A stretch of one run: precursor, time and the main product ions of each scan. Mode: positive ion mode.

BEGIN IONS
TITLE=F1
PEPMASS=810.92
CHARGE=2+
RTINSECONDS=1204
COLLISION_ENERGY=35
666.20 20
680.16 54
681.04 13
722.63 16
727.85 6
736.65 100
737.55 10
788.20 20
793.15 6
1065.55 7
1164.54 23
1165.61 16
1221.67 10
1222.61 5
END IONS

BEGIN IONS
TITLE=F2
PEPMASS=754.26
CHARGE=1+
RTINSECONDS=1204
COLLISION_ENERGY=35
369.24 100
375.97 34
430.88 39
485.05 33
499.54 64
514.96 46
515.80 65
517.51 70
543.47 52
603.41 36
627.16 39
684.51 98
702.70 33
713.04 79
END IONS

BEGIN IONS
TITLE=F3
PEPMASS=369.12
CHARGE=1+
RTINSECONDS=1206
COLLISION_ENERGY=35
145.05 5
177.09 100
178.13 3
END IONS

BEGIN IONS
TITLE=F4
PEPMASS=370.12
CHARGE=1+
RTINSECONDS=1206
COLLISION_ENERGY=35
145.15 3
177.08 100
178.05 9
END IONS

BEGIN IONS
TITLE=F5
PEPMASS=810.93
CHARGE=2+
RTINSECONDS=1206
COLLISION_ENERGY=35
666.12 16
679.84 36
680.56 32
722.62 14
727.83 7
736.64 100
737.52 26
787.84 12
788.62 13
793.68 9
1065.45 8
1164.57 19
1165.49 12
1221.57 9
END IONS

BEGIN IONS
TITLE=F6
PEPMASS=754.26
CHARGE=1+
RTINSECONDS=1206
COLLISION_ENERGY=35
351.16 46
386.44 32
500.52 57
517.47 100
560.56 32
561.63 29
568.72 37
570.48 43
587.32 51
621.37 30
672.01 47
674.69 51
679.96 44
734.53 47
END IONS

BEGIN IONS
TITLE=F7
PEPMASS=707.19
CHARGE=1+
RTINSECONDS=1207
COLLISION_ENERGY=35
295.07 1
297.19 2
323.11 34
324.18 3
341.12 18
353.13 2
355.14 1
405.19 1
469.11 3
497.05 18
498.05 2
513.20 2
514.96 100
516.14 5
END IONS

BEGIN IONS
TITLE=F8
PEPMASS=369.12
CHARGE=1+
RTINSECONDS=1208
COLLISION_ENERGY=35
145.16 5
177.11 100
178.08 3
END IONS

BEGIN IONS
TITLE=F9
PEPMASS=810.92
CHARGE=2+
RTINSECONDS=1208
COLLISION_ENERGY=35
665.91 10
666.65 10
679.87 32
680.49 28
681.44 6
722.66 19
727.67 7
736.66 100
737.62 20
788.13 15
1065.47 10
1164.63 20
1165.57 10
1221.60 7
END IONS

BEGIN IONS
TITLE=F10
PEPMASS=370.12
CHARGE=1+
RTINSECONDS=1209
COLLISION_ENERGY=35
145.06 3
177.18 100
178.17 6
END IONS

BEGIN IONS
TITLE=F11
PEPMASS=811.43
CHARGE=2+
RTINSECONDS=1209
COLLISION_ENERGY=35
665.88 8
666.63 10
680.13 66
681.08 13
722.65 15
728.08 7
736.67 100
737.61 22
788.17 18
793.62 7
1065.57 9
1164.52 18
1165.53 12
1221.68 7
END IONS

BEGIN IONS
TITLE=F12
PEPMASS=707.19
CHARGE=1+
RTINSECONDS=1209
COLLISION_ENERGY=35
297.06 2
297.91 2
305.44 2
323.14 33
324.18 3
341.21 15
342.12 2
353.00 4
416.86 1
469.17 6
497.14 17
514.96 100
516.05 5
689.25 2
END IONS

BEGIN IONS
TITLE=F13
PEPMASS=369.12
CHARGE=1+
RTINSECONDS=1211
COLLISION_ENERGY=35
145.05 5
177.05 100
178.09 3
END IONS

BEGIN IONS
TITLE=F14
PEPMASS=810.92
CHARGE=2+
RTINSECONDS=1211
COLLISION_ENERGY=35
665.87 10
666.56 9
680.09 62
681.07 14
722.68 17
727.75 6
736.64 100
737.58 19
788.12 18
793.71 8
1065.53 9
1164.56 21
1165.60 13
1221.63 8
END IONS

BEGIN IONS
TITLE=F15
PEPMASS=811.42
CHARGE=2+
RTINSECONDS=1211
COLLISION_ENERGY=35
666.18 16
680.10 63
681.14 12
722.71 14
728.20 9
736.63 100
737.54 17
787.87 6
788.72 10
793.27 7
1065.59 8
1164.62 16
1165.61 10
1221.66 7
END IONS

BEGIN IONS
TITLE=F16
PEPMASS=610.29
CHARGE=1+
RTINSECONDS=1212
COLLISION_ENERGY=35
195.10 13
236.16 9
365.26 12
368.32 11
396.51 7
397.32 92
398.30 25
399.31 5
436.20 14
448.23 100
449.27 26
577.37 23
578.33 9
592.30 5
END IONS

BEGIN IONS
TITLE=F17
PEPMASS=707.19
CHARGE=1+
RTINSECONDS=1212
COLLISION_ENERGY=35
292.76 1
297.18 3
323.13 34
324.11 4
341.04 14
353.06 2
355.03 3
469.12 7
497.18 17
514.93 100
515.85 3
603.37 3
689.29 4
691.39 1
END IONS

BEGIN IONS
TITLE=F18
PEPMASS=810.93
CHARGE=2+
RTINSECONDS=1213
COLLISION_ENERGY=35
666.14 16
679.89 35
680.57 33
722.72 17
736.63 100
737.59 20
788.13 15
789.12 5
793.54 6
1065.54 9
1164.57 19
1165.59 12
1221.62 8
1222.64 6
END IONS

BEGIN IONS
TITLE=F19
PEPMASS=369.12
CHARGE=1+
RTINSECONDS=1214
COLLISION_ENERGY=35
145.09 5
177.05 100
178.08 4
END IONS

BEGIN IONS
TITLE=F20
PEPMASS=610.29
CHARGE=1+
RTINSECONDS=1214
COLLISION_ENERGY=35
195.17 16
236.30 7
365.22 16
368.31 9
397.27 100
398.30 23
399.29 4
436.16 12
448.23 97
449.30 23
577.33 25
578.29 7
591.24 4
592.33 3
END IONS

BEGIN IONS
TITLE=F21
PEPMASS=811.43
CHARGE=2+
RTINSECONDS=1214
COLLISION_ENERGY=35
666.12 16
680.13 54
681.06 14
722.59 15
723.58 6
736.69 100
737.66 18
788.19 15
789.17 6
793.75 6
1065.54 8
1164.50 19
1165.52 12
1221.64 9
END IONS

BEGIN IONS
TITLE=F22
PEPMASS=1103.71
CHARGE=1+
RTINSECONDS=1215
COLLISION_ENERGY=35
485.51 21
486.31 15
607.34 14
647.37 29
648.34 10
665.28 100
666.31 43
667.36 14
892.43 12
1043.46 44
1044.50 21
1045.54 9
1083.59 23
1084.61 14
END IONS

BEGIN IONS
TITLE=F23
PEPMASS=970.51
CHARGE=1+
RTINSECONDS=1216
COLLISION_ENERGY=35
412.51 3
413.57 2
908.53 2
909.47 1
952.50 100
953.53 46
END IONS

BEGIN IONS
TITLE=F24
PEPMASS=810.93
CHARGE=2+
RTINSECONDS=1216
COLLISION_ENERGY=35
666.03 17
680.11 52
681.10 15
722.41 12
723.24 11
728.18 6
736.62 100
737.54 22
788.19 15
789.12 6
1065.47 8
1164.65 19
1165.66 12
1221.61 9
END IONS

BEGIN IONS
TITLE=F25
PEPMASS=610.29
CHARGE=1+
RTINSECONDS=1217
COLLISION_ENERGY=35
195.10 13
236.17 7
365.22 10
366.23 4
368.21 11
397.24 100
398.26 28
399.44 3
436.26 17
448.27 90
449.41 23
577.36 22
578.44 7
591.38 5
END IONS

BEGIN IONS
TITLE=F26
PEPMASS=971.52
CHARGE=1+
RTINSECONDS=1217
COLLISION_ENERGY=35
412.43 2
413.40 2
414.48 1
908.51 1
952.51 100
953.53 59
954.51 16
END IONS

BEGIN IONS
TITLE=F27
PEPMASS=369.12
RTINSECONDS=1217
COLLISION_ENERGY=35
145.08 6
177.08 100
178.13 6
END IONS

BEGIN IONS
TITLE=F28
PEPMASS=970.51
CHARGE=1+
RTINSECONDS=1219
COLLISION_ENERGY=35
412.49 2
413.45 2
908.46 2
909.52 1
952.47 100
953.54 48
END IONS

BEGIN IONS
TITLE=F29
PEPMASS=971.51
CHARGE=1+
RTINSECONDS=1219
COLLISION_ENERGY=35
412.39 3
413.36 1
908.44 2
952.52 100
953.54 50
954.61 14
END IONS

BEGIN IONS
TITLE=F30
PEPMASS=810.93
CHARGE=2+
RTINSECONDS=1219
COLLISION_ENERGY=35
666.18 29
680.10 100
681.07 21
722.73 23
727.68 11
736.36 95
737.12 97
788.15 30
793.63 9
1065.56 15
1164.50 29
1165.55 19
1221.64 15
1222.65 11
END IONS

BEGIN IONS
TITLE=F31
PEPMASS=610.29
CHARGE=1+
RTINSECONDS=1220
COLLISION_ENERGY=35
195.20 15
236.24 7
365.26 13
366.27 4
368.32 12
396.37 5
397.30 97
398.31 29
436.28 12
437.30 5
448.23 100
449.28 28
577.34 21
578.39 10
END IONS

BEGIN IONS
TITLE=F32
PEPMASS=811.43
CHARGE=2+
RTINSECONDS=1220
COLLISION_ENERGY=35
666.21 25
680.12 87
681.02 21
722.64 23
727.75 9
736.45 100
737.10 75
788.18 26
793.16 11
1065.51 12
1164.59 29
1165.58 18
1221.54 12
1222.60 8
END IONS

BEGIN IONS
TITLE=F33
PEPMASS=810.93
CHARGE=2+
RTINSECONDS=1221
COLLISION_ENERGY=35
666.14 19
679.80 29
680.42 27
681.12 11
722.42 8
723.17 10
736.61 100
737.61 18
788.11 17
1065.55 10
1164.58 18
1165.64 10
1221.60 7
1222.60 7
END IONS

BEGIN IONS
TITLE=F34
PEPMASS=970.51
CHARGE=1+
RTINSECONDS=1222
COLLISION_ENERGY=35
412.43 3
413.35 1
505.35 1
720.70 2
908.56 2
923.22 1
952.49 100
953.50 47
END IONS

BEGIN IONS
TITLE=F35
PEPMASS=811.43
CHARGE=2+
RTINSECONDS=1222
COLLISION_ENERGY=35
665.90 9
666.71 10
680.12 56
681.09 13
722.59 14
736.61 100
737.60 28
788.21 19
794.24 11
1065.52 8
1164.56 17
1165.67 10
1221.63 7
1222.58 6
END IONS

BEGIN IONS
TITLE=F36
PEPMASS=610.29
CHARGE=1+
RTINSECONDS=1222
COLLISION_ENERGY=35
174.20 4
195.10 19
236.14 7
365.31 15
368.23 8
396.64 8
397.30 90
398.31 24
436.28 11
448.36 100
449.30 20
577.30 21
578.35 8
592.37 4
END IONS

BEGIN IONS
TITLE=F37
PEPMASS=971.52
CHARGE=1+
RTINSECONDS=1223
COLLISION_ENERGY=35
412.63 2
413.35 1
909.54 1
952.50 100
953.51 53
954.57 13
END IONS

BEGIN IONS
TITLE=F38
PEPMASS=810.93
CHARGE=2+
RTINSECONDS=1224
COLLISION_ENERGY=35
666.11 17
679.91 38
680.81 30
722.67 17
727.76 6
736.67 100
737.56 16
788.00 11
788.74 8
1065.49 8
1164.64 19
1165.63 12
1221.57 10
1222.62 7
END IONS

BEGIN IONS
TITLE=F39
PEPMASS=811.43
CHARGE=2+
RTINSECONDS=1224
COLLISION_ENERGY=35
666.15 22
679.79 48
680.52 46
681.52 9
722.67 19
727.65 8
736.40 100
737.15 83
788.19 24
793.66 12
1065.52 14
1164.57 35
1165.55 20
1221.70 11
END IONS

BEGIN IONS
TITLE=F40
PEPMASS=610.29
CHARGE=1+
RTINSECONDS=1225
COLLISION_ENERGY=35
195.10 14
236.17 7
365.26 13
366.30 5
368.23 11
397.21 100
398.39 25
399.40 4
436.29 14
448.29 100
449.32 22
577.35 22
578.31 8
592.36 4
END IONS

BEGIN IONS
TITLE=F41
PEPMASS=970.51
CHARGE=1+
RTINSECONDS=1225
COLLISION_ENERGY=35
412.51 1
952.53 100
953.61 38
END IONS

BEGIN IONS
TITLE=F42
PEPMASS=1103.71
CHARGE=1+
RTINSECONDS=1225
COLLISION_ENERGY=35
485.47 14
486.28 13
607.40 9
647.39 23
665.35 100
666.40 37
667.44 11
745.39 8
891.77 8
892.55 11
1043.47 33
1044.55 18
1083.70 26
1084.66 10
END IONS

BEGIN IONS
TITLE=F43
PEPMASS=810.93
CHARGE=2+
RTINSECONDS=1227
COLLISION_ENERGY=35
665.93 14
666.63 10
680.11 75
681.07 13
722.48 10
723.30 7
736.64 100
737.57 25
788.14 17
1065.49 9
1066.56 6
1164.62 20
1165.62 14
1221.56 11
END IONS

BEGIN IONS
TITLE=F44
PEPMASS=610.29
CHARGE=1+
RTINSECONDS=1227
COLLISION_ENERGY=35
195.09 14
224.20 3
236.14 7
365.28 13
366.35 4
368.35 9
397.26 100
398.25 19
436.27 10
448.30 93
449.34 21
450.37 4
577.33 23
578.40 6
END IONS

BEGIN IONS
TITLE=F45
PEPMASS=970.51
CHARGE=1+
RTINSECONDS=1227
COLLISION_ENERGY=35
924.31 1
952.48 100
953.59 45
END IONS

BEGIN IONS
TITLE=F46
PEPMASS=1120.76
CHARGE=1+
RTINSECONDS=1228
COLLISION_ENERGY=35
608.08 6
648.48 12
665.73 70
666.60 36
835.68 8
860.59 11
910.05 6
1008.34 7
1012.74 6
1043.75 7
1044.50 35
1084.67 29
1101.54 16
1102.46 100
END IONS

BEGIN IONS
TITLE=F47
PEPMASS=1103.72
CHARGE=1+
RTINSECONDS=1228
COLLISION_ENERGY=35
339.21 7
485.42 12
486.38 9
607.41 11
632.45 6
647.32 16
665.35 100
666.41 30
892.44 13
893.41 9
1043.45 26
1044.57 19
1083.63 22
1084.77 12
END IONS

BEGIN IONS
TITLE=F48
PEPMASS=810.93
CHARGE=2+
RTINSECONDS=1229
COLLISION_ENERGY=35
665.91 13
666.64 9
680.12 58
681.07 10
722.66 18
736.64 100
737.61 21
788.09 17
789.07 9
793.20 8
1065.50 8
1164.66 22
1165.60 12
1221.57 10
END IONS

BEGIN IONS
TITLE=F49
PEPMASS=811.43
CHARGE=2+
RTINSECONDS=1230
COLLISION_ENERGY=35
666.14 18
679.85 52
680.58 50
681.51 9
722.67 24
736.39 88
737.12 100
787.90 16
788.64 12
793.49 9
1065.50 10
1164.61 30
1165.61 17
1221.70 13
END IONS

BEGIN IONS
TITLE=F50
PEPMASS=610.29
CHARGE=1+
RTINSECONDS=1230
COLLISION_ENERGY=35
195.13 15
236.11 7
365.29 14
366.28 5
368.32 8
397.29 99
398.27 27
436.16 13
448.23 100
449.25 22
577.34 28
578.35 7
591.45 3
592.39 4
END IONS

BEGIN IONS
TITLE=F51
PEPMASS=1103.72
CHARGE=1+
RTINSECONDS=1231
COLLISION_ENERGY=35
339.24 7
485.39 15
486.35 15
607.36 11
647.30 17
648.45 7
665.31 100
666.37 39
892.41 18
1043.42 38
1044.46 19
1045.54 8
1083.57 22
1084.61 16
END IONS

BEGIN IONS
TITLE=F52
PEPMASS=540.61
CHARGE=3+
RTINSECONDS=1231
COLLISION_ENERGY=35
453.48 4
456.39 3
491.19 11
491.91 7
498.01 8
509.84 23
525.75 11
555.44 4
626.50 3
680.13 6
680.89 3
736.37 83
737.16 100
812.48 3
END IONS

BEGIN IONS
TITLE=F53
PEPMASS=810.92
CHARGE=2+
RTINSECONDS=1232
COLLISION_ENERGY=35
665.81 8
666.53 12
680.12 58
681.07 11
722.69 17
736.65 100
737.61 18
787.85 8
788.61 10
793.35 6
1065.53 8
1164.60 16
1165.59 13
1221.63 9
END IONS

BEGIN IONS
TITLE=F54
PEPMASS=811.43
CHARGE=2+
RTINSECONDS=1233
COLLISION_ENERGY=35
666.14 19
679.88 30
680.56 32
722.68 17
736.67 100
737.47 15
738.09 6
787.99 12
788.70 9
793.47 10
1065.56 8
1164.61 23
1165.63 9
1221.59 8
END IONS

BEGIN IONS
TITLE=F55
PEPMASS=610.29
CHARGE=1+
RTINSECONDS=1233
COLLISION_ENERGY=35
174.13 4
195.12 14
236.26 9
365.29 14
368.14 10
397.27 100
398.28 25
399.44 4
436.14 13
448.23 95
449.25 22
450.35 4
577.35 25
578.26 8
END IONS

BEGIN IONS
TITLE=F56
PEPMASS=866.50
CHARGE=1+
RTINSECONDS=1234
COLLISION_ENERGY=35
394.44 3
412.42 15
413.48 4
574.49 2
718.68 1
720.54 100
721.55 44
722.59 7
848.52 1
END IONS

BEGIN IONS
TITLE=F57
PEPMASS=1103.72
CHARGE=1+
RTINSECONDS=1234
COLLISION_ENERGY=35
485.51 18
486.42 16
607.42 10
632.34 8
647.41 21
648.40 9
665.34 100
666.38 35
892.45 16
1043.45 38
1044.45 18
1045.57 8
1083.61 21
1084.68 13
END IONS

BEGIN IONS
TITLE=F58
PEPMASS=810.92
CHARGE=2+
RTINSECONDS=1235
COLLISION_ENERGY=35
666.19 19
680.15 69
681.19 11
722.72 19
727.77 7
736.65 100
737.61 19
788.04 16
788.77 6
793.67 8
1065.48 9
1164.58 18
1165.61 9
1221.56 11
END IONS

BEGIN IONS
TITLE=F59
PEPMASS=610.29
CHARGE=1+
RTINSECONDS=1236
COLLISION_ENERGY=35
195.16 14
236.17 8
365.26 12
366.30 5
368.23 10
397.24 100
398.30 23
436.32 10
448.28 94
449.33 22
450.29 5
577.37 26
578.28 7
592.33 4
END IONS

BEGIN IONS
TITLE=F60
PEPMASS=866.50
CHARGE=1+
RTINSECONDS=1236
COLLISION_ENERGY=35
380.30 3
394.46 6
395.46 1
412.42 23
413.57 6
574.61 2
575.62 1
627.26 1
702.60 1
718.41 1
720.51 100
721.55 39
722.56 7
792.02 2
END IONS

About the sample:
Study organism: Solanum melongena
Acquired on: LTQ-FT (Thermo Fisher Scientific)
Run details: tissue: flesh of fruit; organism: Solanum melongena; cultivar: Senryounigou
Dataset: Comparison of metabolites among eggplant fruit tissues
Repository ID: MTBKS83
